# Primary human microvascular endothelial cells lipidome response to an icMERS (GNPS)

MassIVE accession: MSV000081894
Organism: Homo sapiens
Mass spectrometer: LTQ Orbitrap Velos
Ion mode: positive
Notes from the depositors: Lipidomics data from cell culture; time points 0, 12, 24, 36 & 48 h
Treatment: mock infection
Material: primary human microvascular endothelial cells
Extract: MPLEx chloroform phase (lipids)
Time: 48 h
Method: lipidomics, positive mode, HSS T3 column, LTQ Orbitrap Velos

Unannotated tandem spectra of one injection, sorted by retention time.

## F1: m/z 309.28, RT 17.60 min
strong (>30%): 251.2333 291.2366
medium (5-30%): 109.0743 123.0700 149.1652 151.1225 165.1315 233.2044 253.1784 263.2665 267.2926 273.1896 277.2904
weak (<5%): 95.1280 111.0907 135.1293 137.0933 163.1578 179.1641 183.0539 189.1894 193.2188 211.2108 221.1809 225.2302 235.1961 239.2710 249.3075

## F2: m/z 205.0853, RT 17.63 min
strong (>30%): 135.1190 149.0364
medium (5-30%): 121.1640 147.1891 177.1470 187.1365

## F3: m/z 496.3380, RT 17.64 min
strong (>30%): 184.0627 478.3806
medium (5-30%): 104.1015 479.3627

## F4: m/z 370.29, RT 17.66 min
strong (>30%): 227.1229 352.3031 353.2932
medium (5-30%): 310.2820 314.2188 315.2572 325.2288
weak (<5%): 324.0068

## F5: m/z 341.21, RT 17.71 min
strong (>30%): 219.1777 323.2186
medium (5-30%): 135.1413 151.0940 163.1428 191.1792 201.1093 285.1625
weak (<5%): 138.1014 149.1663 299.3676 324.3062

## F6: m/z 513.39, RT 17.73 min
strong (>30%): 496.4355 513.3888
medium (5-30%): 116.1067 457.3136 468.3682 495.4619 505.0132
weak (<5%): 316.3152 416.9987 453.4135 455.4074 478.4399 494.8391

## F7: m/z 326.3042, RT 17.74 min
strong (>30%): 298.3096 326.3047
medium (5-30%): 284.2942

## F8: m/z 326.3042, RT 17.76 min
strong (>30%): 298.3184
medium (5-30%): 183.1277 284.3047 308.3071 309.2796
weak (<5%): 267.2878 291.3003

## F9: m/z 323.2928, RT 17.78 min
strong (>30%): 305.2915
medium (5-30%): 109.1181 123.1434 149.1599 165.1829 179.1935 221.1823 265.3274 267.2172 277.2368 287.2640
weak (<5%): 137.1559 151.2000 163.1833 181.1774 191.2022 193.2448 201.1964 211.2324 225.2853 239.2173 247.2588 249.2057 253.2578 263.2752 279.2565 306.2157

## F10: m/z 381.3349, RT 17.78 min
strong (>30%): 109.1008 123.1165 151.1478 363.3249
medium (5-30%): 95.0850 97.1007 111.0801 111.1165 121.1008 125.1321 127.1115 135.1166 137.0958 137.1322 139.1115 140.1429 149.0594 149.1323 155.1064 163.1479 165.1631 177.1635 191.1791 193.1945 205.1947 221.1901 233.2257 345.3145

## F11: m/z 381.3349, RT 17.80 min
strong (>30%): 363.3279
medium (5-30%): 151.1167 335.3131 345.3297
weak (<5%): 109.1024 193.1887 221.2031 364.2513

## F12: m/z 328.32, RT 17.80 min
strong (>30%): 328.3199
medium (5-30%): 310.3096
weak (<5%): 267.2667 285.2974 299.3130 300.3165

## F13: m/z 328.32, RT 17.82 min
strong (>30%): 310.3429
medium (5-30%): 311.2501
weak (<5%): 253.0696

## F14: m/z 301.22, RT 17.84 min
strong (>30%): 217.1219 245.2955 283.2750
medium (5-30%): 135.1750 137.1550 140.1514 149.0973 161.1278 179.2328 189.1206 203.1452 227.1544 231.2113 240.2960 243.2494 255.2865 273.3167
weak (<5%): 175.2004 201.2455 215.1185 284.2735

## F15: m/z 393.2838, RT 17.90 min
strong (>30%): 375.2764 376.2528
weak (<5%): 337.2555 347.3375 357.3394

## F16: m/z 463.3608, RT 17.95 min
strong (>30%): 376.2864 445.3729
medium (5-30%): 123.1375 195.1616 209.1005 255.1021 351.3015 403.4028 405.2459 407.2634 417.3043 418.3720 427.3606 446.3692 454.4125
weak (<5%): 333.3852 337.3115 341.3615 349.2391 361.2850 363.4136 389.3098 431.3006 444.4916 455.2629

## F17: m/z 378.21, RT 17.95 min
strong (>30%): 91.9124 96.9389 125.0931 157.0549 218.1879 246.8793 251.9145 265.1762 295.1920 303.1904 304.1939 318.2796 336.3226 360.2574 360.3009

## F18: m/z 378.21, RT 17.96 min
strong (>30%): 360.2840 361.2613
medium (5-30%): 101.1135 115.0714 123.1201 157.1767 191.1931 248.1229 266.2399 294.2959 304.3590 308.3341 318.3267 320.3542 321.3408 322.1882 332.3544 333.3351 334.3007 336.3596 342.3863 343.2376 346.3043 350.2853
weak (<5%): 194.2033 250.2789 292.2128 319.3452

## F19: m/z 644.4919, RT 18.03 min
strong (>30%): 133.0855
medium (5-30%): 117.0905 177.1115
weak (<5%): 97.1004 131.0699 140.1433 255.2313 256.2341 532.3825

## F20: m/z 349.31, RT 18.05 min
strong (>30%): 349.3084
medium (5-30%): 95.0849 109.1008 111.1164 123.0800 123.1165 125.0956 137.1322 149.1319 151.1477 331.2983
weak (<5%): 97.0642 97.1007 107.0853 119.0848 121.1009 125.1321 127.1113 135.1168 137.0948 149.0594 163.1477 165.1636 167.1425 177.1631 191.1794 291.2679 331.2621

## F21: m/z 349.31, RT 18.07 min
strong (>30%): 331.2957
medium (5-30%): 97.1103 109.1455 123.1008 125.1512 135.1639 137.1294 149.1516 151.1801 163.1166 189.1851 191.1018 205.2109 221.2119 233.2391 265.2886 275.3244 279.2689 291.1830 293.1828 303.3337 332.3268
weak (<5%): 179.2324 207.2640 247.2765 251.2286 305.3280 307.2747

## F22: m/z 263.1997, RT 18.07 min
strong (>30%): 263.1998
medium (5-30%): 123.1165 135.0802 149.0957 151.0750 161.0958 165.0906 175.1114 179.1063 189.1270 245.2259
weak (<5%): 95.0851 97.1007 107.0484 109.1009 121.1014 123.0802 135.1167 137.0596 137.0957 137.1323 147.0802 149.0593 163.1115 177.1273 193.1220 207.1374 245.1900

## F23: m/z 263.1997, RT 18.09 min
strong (>30%): 175.1207 245.2270
medium (5-30%): 109.1018 123.1618 135.0713 137.1525 149.0722 161.1883 163.1542 165.1111 179.1891 193.1647 205.1678 207.2652
weak (<5%): 132.1257 177.1174 191.2153 203.1779 217.2346 235.2753

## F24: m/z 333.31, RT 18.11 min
strong (>30%): 315.2851
medium (5-30%): 149.0393 151.0566 165.1962 191.2370 193.0797 207.1021 211.1508 229.2090 249.2943 273.2842 277.1580 286.2918 287.2574 297.2705
weak (<5%): 123.1650 137.1609 175.1715 189.1186 205.2497 221.1516 231.1410 235.2007 263.1841 305.2386

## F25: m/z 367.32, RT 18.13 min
strong (>30%): 349.3128
medium (5-30%): 149.0954 245.1812 255.2607 307.2780 309.1965 311.1706 321.3409 331.3982 350.3096
weak (<5%): 123.1140 138.1417 151.1350 165.1620 169.1858 293.3228 325.3365

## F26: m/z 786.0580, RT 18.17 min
strong (>30%): 767.6356 768.6179 769.5995
medium (5-30%): 184.1351 199.1757 227.1643 249.2180 255.1754 529.4894 539.4385 555.4932 592.4001 600.5631 615.4998 631.4112 669.4491 673.8995 674.6792 708.4703 716.6763 722.4136 723.6499 725.4603 727.5781 733.5746 740.3405 750.4553 751.6435

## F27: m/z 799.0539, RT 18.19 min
strong (>30%): 255.2107 753.7070 781.7076 790.2079
medium (5-30%): 256.3229 371.2553 429.3698 459.5218 520.5178 581.2757 614.6664 669.5023 680.6074 686.6804 687.5859 722.6443 725.6610 738.7115 739.6870 741.5786 754.6566 763.0751 763.8646 764.6645 767.8298 780.5914 782.7092 790.9067

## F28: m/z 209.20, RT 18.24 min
strong (>30%): 149.1095 167.0949 191.1274
medium (5-30%): 139.1790 151.0693 163.1493
weak (<5%): 123.1355 125.1532 137.1820 165.1624 166.2021

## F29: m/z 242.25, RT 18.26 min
strong (>30%): 207.2377 224.1743 225.1962
medium (5-30%): 57.0203 196.2348 206.2131 214.1842
weak (<5%): 109.1338 111.1419 163.1638 184.2062 201.1910 215.2491

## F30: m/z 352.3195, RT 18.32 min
strong (>30%): 95.0851 335.2938
medium (5-30%): 97.1007 109.1009 121.1008 123.1166 135.1167 137.1322 141.1272 142.1587 149.1323 151.1477 161.1321 299.2731 307.2991 317.2833 352.3223
weak (<5%): 163.1477 165.1634 173.1322 179.1428 195.1371 195.1740 209.1532 223.1689 237.1847 251.2007 289.2888
